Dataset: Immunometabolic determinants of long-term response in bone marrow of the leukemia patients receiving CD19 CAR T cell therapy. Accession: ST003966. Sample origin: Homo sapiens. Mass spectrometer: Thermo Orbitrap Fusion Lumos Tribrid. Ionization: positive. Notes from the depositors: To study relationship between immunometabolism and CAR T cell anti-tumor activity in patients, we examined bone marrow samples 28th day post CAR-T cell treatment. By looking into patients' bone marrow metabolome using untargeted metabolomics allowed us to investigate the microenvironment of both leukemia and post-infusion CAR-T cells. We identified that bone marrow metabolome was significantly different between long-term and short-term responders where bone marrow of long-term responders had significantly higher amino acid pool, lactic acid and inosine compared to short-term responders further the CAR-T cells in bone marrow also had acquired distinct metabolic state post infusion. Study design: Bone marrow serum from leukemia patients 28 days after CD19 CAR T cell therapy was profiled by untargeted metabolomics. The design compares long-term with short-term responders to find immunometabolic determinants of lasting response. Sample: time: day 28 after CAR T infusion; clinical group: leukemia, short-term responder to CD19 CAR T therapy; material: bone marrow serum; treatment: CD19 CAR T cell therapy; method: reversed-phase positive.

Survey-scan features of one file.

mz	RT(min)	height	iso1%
122.451	7.89	4.3e6	-
1092.674	7.89	3.1e6	-
954.712	7.90	5.4e6	-
1074.049	7.90	4.3e6	-
970.163	7.90	4.2e6	-
1099.806	7.90	3.0e6	-
1118.443	7.91	6.5e6	-
994.283	7.91	6.2e6	-
1448.070	7.91	6.2e6	-
1226.482	7.91	6.0e6	-
1073.175	7.91	5.9e6	175
1091.057	7.91	4.9e6	77
1226.338	7.91	2.6e6	-
1265.064	7.91	2.6e6	-
178.291	7.92	6.3e6	-
1118.067	7.92	3.8e6	111
1092.557	7.95	2.3e6	-
1091.845	7.96	5.9e6	-
1092.131	7.96	5.0e6	-
1092.419	7.96	4.7e6	-
1092.275	7.96	4.6e6	-
1091.989	7.96	4.5e6	-
478.197	7.96	2.2e6	-
1237.642	7.96	1.7e6	-
1237.210	7.96	1.5e6	-
1237.356	7.96	1.3e6	-
1067.056	7.97	4.9e6	-
1082.938	7.97	4.6e6	-
1237.785	7.97	2.9e6	-
1097.308	7.97	2.3e6	-
1237.498	7.97	2.0e6	-
1082.812	7.97	1.9e6	132
962.723	7.97	1.8e6	-
1253.633	7.97	1.6e6	-
139.982	7.97	1.4e6	-
1083.438	7.97	1.4e6	-
235.181	7.97	1.3e6	-
128.951	7.97	1.2e6	-
1235.486	7.97	9.9e5	-
158.003	7.97	9.0e5	-
1083.063	7.98	4.0e6	-
1253.920	7.98	3.2e6	-
1066.930	7.98	3.1e6	-
1067.181	7.98	2.8e6	-
1066.805	7.98	2.8e6	68
1219.348	7.98	2.7e6	-
1082.685	7.98	2.5e6	170
1235.627	7.98	2.5e6	-
1219.205	7.98	2.2e6	-
1254.206	7.98	1.9e6	-
516.375	7.98	9.6e5	-
1237.931	7.99	1.7e6	-
1253.348	7.99	1.2e6	-
560.401	8.00	1.5e6	-
186.956	8.00	1.5e6	-
126.136	8.00	9.2e5	-
360.178	8.01	3.1e6	-
162.998	8.01	1.5e6	-
113.964	8.01	1.4e6	-
139.988	8.01	1.3e6	-
264.159	8.02	3.0e6	-
497.343	8.02	2.6e6	-
299.139	8.02	2.4e6	-
255.178	8.02	1.8e6	-
257.193	8.02	1.5e6	-
648.453	8.02	1.3e6	-
123.080	8.02	1.1e6	-
190.993	8.03	1.7e6	-
1024.234	8.04	3.5e6	-
1449.077	8.06	6.2e6	136
1088.374	8.06	5.8e6	107
1232.847	8.06	4.6e6	-
1016.230	8.06	4.3e6	-
1142.857	8.06	4.2e6	-
1025.290	8.07	6.5e6	-
1162.130	8.07	6.2e6	-
1025.351	8.07	6.2e6	-
1071.429	8.07	6.1e6	-
1233.780	8.07	5.8e6	-
1150.726	8.07	5.8e6	-
1338.151	8.07	5.6e6	-
1080.682	8.07	5.4e6	-
1155.864	8.07	5.0e6	-
909.102	8.07	4.3e6	-
1428.236	8.07	3.8e6	-
1152.456	8.07	3.8e6	-
1084.368	8.07	3.0e6	-
1337.684	8.08	6.4e6	-
1438.318	8.08	6.2e6	190
1142.253	8.08	5.4e6	-
1224.205	8.08	4.5e6	-
1338.074	8.08	4.5e6	-
1428.069	8.08	4.1e6	-
1160.668	8.08	3.9e6	-
1161.997	8.08	3.8e6	-
1064.928	8.08	3.7e6	-
1075.994	8.08	3.6e6	-
1234.849	8.08	3.5e6	-
1170.601	8.08	3.0e6	-
1078.367	8.08	2.5e6	-
1142.791	8.09	6.5e6	-
1073.054	8.09	6.3e6	-
1078.802	8.09	4.3e6	-
1162.263	8.09	4.2e6	-
1071.055	8.10	6.2e6	85
1223.773	8.10	4.9e6	175
1142.321	8.10	4.7e6	-
1081.681	8.10	4.3e6	-
959.720	8.10	4.3e6	-
1225.986	8.10	3.4e6	-
1223.845	8.10	3.0e6	-
1143.991	8.11	4.5e6	-
1226.056	8.12	3.0e6	-
1086.810	8.12	2.0e6	-
908.732	8.13	1.6e6	-
1087.624	8.14	3.3e6	-
1243.351	8.14	2.7e6	-
1087.561	8.14	2.6e6	-
1438.993	8.14	2.1e6	-
909.050	8.15	1.6e6	-
1151.594	8.17	2.0e6	-
1072.867	8.17	1.7e6	-
139.075	8.18	3.7e6	-
1156.719	8.18	1.4e6	-
1022.938	8.18	1.3e6	-
1244.636	8.18	1.1e6	-
1233.781	8.19	1.4e6	-
226.180	8.20	5.7e6	-
244.191	8.20	3.5e6	-
190.993	8.20	1.3e6	-
959.160	8.20	9.1e5	-
1338.150	8.21	2.0e6	-
1102.190	8.22	8.3e5	-
959.609	8.23	9.3e5	-
1085.928	8.24	1.4e6	-
1078.866	8.24	1.1e6	-
315.134	8.26	1.4e6	-
1328.453	8.27	1.0e6	-
750.521	8.28	1.5e6	-
706.495	8.28	1.3e6	-
662.469	8.28	1.2e6	-
618.443	8.28	1.2e6	-
1102.060	8.28	9.3e5	-
1448.998	8.29	1.5e6	-
1438.323	8.29	1.3e6	-
794.547	8.29	1.0e6	-
1151.396	8.30	1.3e6	-
450.318	8.30	1.0e6	-
1079.433	8.30	9.2e5	-
284.961	8.31	2.1e6	-
214.180	8.31	1.8e6	-
1142.722	8.31	1.2e6	-
1015.938	8.31	1.0e6	-
1449.074	8.31	9.5e5	-
966.498	8.32	1.2e6	-
472.330	8.32	8.4e5	-
414.300	8.33	2.3e6	-
1327.833	8.33	1.6e6	-
1023.232	8.34	1.4e6	-
145.035	8.34	9.9e5	-
230.248	8.35	2.7e6	-
128.951	8.36	1.1e6	-
966.722	8.36	8.4e5	-
181.086	8.37	6.4e6	-
223.097	8.37	4.0e6	-
178.287	8.37	1.3e6	-
544.338	8.37	1.1e6	-
1159.930	8.37	8.6e5	-
386.290	8.37	8.2e5	-
290.269	8.39	3.0e6	-
1150.790	8.39	1.3e6	-
1438.488	8.39	9.2e5	-
342.167	8.40	6.2e6	53
616.177	8.40	4.6e6	48
169.977	8.40	1.2e6	-
246.152	8.41	8.1e5	-
1150.857	8.42	1.1e6	-
261.110	8.43	9.2e5	-
428.322	8.43	8.7e5	-
384.295	8.44	8.3e5	-
359.170	8.45	1.8e6	-
235.181	8.48	1.3e6	-
295.170	8.48	9.7e5	-
601.265	8.50	2.6e6	-
545.377	8.50	1.2e6	74
567.390	8.50	1.1e6	61
479.337	8.50	1.1e6	60
518.322	8.50	1.1e6	-
457.324	8.50	9.9e5	50
589.403	8.50	8.8e5	-
501.351	8.51	1.6e6	50
808.563	8.51	9.7e5	-
720.510	8.52	1.4e6	-
764.536	8.52	1.2e6	33
435.312	8.52	8.6e5	-
356.280	8.53	1.5e6	-
605.237	8.53	9.5e5	-
1159.799	8.54	8.5e5	-
230.248	8.56	9.9e5	-
1151.123	8.58	8.3e5	-
278.139	8.59	9.7e5	-
186.956	8.61	1.7e6	-
640.437	8.63	9.3e5	-
618.424	8.64	8.5e5	77
211.169	8.65	1.0e6	-
596.411	8.65	1.0e6	51
250.178	8.66	3.2e6	14
195.123	8.66	1.5e6	-
279.093	8.67	1.4e6	-
552.385	8.67	1.3e6	66
574.397	8.67	1.1e6	77
633.255	8.68	3.4e6	-
508.358	8.68	1.4e6	46
530.371	8.68	1.2e6	61
269.211	8.68	8.6e5	-
387.253	8.69	1.2e6	-
464.332	8.69	1.0e6	55
486.345	8.70	1.1e6	70
530.390	8.71	1.1e6	-
498.346	8.71	1.1e6	-
394.295	8.72	2.2e6	-
398.311	8.73	1.5e6	-
486.364	8.73	1.4e6	30
111.020	8.74	5.7e6	-
223.064	8.74	2.7e6	-
442.337	8.74	1.5e6	24
330.246	8.74	9.9e5	-
255.159	8.75	2.1e6	-
593.333	8.75	1.4e6	-
357.279	8.75	1.1e6	-
139.988	8.75	4.2e6	-
100.011	8.76	5.6e6	-
318.191	8.77	1.3e6	-
346.222	8.77	1.2e6	-
713.986	8.77	1.1e6	-
239.183	8.77	1.0e6	-
255.178	8.78	6.1e6	16
308.136	8.78	6.0e6	38
178.290	8.78	4.8e6	-
257.193	8.78	4.2e6	11
576.163	8.78	2.1e6	-
583.255	8.78	2.0e6	-
255.102	8.78	1.8e6	-
603.419	8.78	1.7e6	-
113.964	8.78	1.7e6	-
669.458	8.78	1.6e6	-
350.669	8.78	1.4e6	-
125.986	8.78	1.1e6	-
691.471	8.78	9.3e5	94
647.445	8.79	1.4e6	94
625.432	8.79	1.3e6	100
581.406	8.83	1.3e6	53
603.921	8.83	1.1e6	-
432.311	8.84	6.4e6	27
450.321	8.84	5.4e6	26
396.311	8.84	1.9e6	-
472.303	8.84	1.3e6	-
537.380	8.84	1.2e6	55
559.392	8.84	1.1e6	60
172.170	8.85	2.1e6	-
370.295	8.85	1.3e6	-
467.159	8.85	8.3e5	-
445.177	8.86	2.4e6	-
480.213	8.86	1.5e6	-
515.366	8.87	1.1e6	49
493.353	8.88	8.7e5	-
282.279	8.89	1.9e6	-
676.484	8.89	1.3e6	-
720.510	8.89	1.1e6	36
720.994	8.92	8.1e5	-
588.432	8.93	2.5e6	33
226.123	8.93	2.2e6	20
632.458	8.93	1.9e6	-
149.023	8.94	1.8e6	-
177.055	8.94	1.1e6	-
698.478	8.94	1.0e6	77
654.453	8.94	9.9e5	75
414.301	8.95	3.6e6	25
450.321	8.95	1.6e6	-
432.311	8.95	1.1e6	-
372.311	8.96	6.1e6	25
583.254	8.96	1.1e6	-
209.154	8.97	4.4e6	14
544.405	8.97	3.1e6	30
582.246	8.97	9.5e5	-
500.379	8.99	3.6e6	27
610.426	8.99	1.0e6	69
201.055	9.00	2.6e6	-
308.126	9.00	1.8e6	-
486.345	9.00	1.1e6	-
115.054	9.00	8.3e5	-
456.353	9.01	4.0e6	24
209.117	9.02	5.7e6	14
251.128	9.02	5.0e6	-
464.332	9.02	1.0e6	-
112.018	9.04	4.5e6	-
412.327	9.04	3.0e6	23
311.186	9.05	2.9e6	-
463.233	9.05	2.4e6	24
460.204	9.05	2.3e6	29
526.265	9.05	1.4e6	-
255.195	9.05	1.2e6	-
237.185	9.05	1.1e6	-
699.321	9.05	8.1e5	-
331.002	9.06	2.1e6	-
822.578	9.06	1.2e6	44
358.279	9.06	1.2e6	-
251.000	9.06	9.3e5	-
480.345	9.07	3.0e6	24
778.552	9.07	2.4e6	47
357.279	9.07	1.6e6	-
440.277	9.07	1.2e6	-
442.319	9.07	1.1e6	45
420.306	9.07	1.1e6	40
343.209	9.07	9.9e5	-
362.217	9.08	1.9e6	-
171.138	9.08	1.7e6	-
727.500	9.08	9.5e5	90
338.254	9.08	9.3e5	-
140.986	9.09	2.5e6	-
172.170	9.09	2.1e6	-
382.280	9.09	1.3e6	-
683.474	9.09	9.8e5	81
378.240	9.10	1.9e6	20
368.301	9.11	8.5e5	-
603.419	9.12	1.0e6	69
625.432	9.12	8.6e5	67
178.289	9.12	8.4e5	-
690.500	9.13	4.9e6	40
734.526	9.13	4.0e6	37
581.406	9.13	1.5e6	59
661.460	9.13	1.2e6	51
559.392	9.14	1.8e6	49
639.447	9.14	1.0e6	60
194.118	9.15	3.8e6	-
427.167	9.16	8.5e5	-
646.474	9.17	6.5e6	33
515.366	9.17	2.9e6	63
140.986	9.17	2.9e6	-
537.379	9.17	2.6e6	50
285.094	9.17	1.8e6	13
595.421	9.17	8.9e5	52
378.212	9.19	2.9e6	12
178.289	9.19	9.9e5	-
493.353	9.20	3.4e6	53
603.451	9.20	2.7e6	21
284.128	9.20	1.8e6	-
540.366	9.21	2.7e6	30
548.371	9.21	1.4e6	-
484.840	9.22	1.0e6	-
449.327	9.23	4.3e6	47
462.827	9.23	1.2e6	52
124.087	9.23	1.0e6	-
698.479	9.23	1.0e6	83
924.646	9.23	8.5e5	61
119.086	9.24	4.4e6	-
471.340	9.24	3.9e6	49
654.453	9.24	2.2e6	74
281.138	9.24	1.8e6	-
880.619	9.24	1.7e6	57
135.080	9.24	1.7e6	-
453.167	9.24	1.6e6	-
676.465	9.24	1.5e6	74
440.814	9.24	1.5e6	45
712.494	9.24	9.6e5	69
250.119	9.25	2.3e6	-
427.314	9.26	3.1e6	46
632.439	9.26	2.8e6	82
418.801	9.26	1.2e6	49
610.427	9.27	3.7e6	60
450.358	9.28	2.5e6	-
178.288	9.28	1.4e6	-
112.018	9.30	6.2e6	-
588.413	9.30	4.1e6	71
836.593	9.30	3.5e6	48
566.902	9.30	3.3e6	-
557.887	9.30	1.0e6	-
579.900	9.30	8.7e5	71
727.500	9.31	1.7e6	81
536.375	9.32	9.2e5	44
566.400	9.33	5.2e6	23
475.324	9.33	9.3e5	-
753.497	9.34	8.4e5	61
377.166	9.35	6.6e6	24
705.486	9.35	3.2e6	70
683.975	9.35	2.9e6	52
124.087	9.35	1.6e6	-
427.167	9.35	1.5e6	-
535.874	9.35	1.4e6	28
558.388	9.35	8.7e5	-
513.861	9.36	2.0e6	67
227.201	9.36	1.0e6	-
687.489	9.36	1.0e6	39
438.120	9.36	8.4e5	-
652.948	9.37	1.1e6	64
524.852	9.37	9.3e5	54
683.474	9.38	3.9e6	38
491.848	9.38	2.3e6	52
313.163	9.38	1.2e6	-
554.384	9.38	1.1e6	75
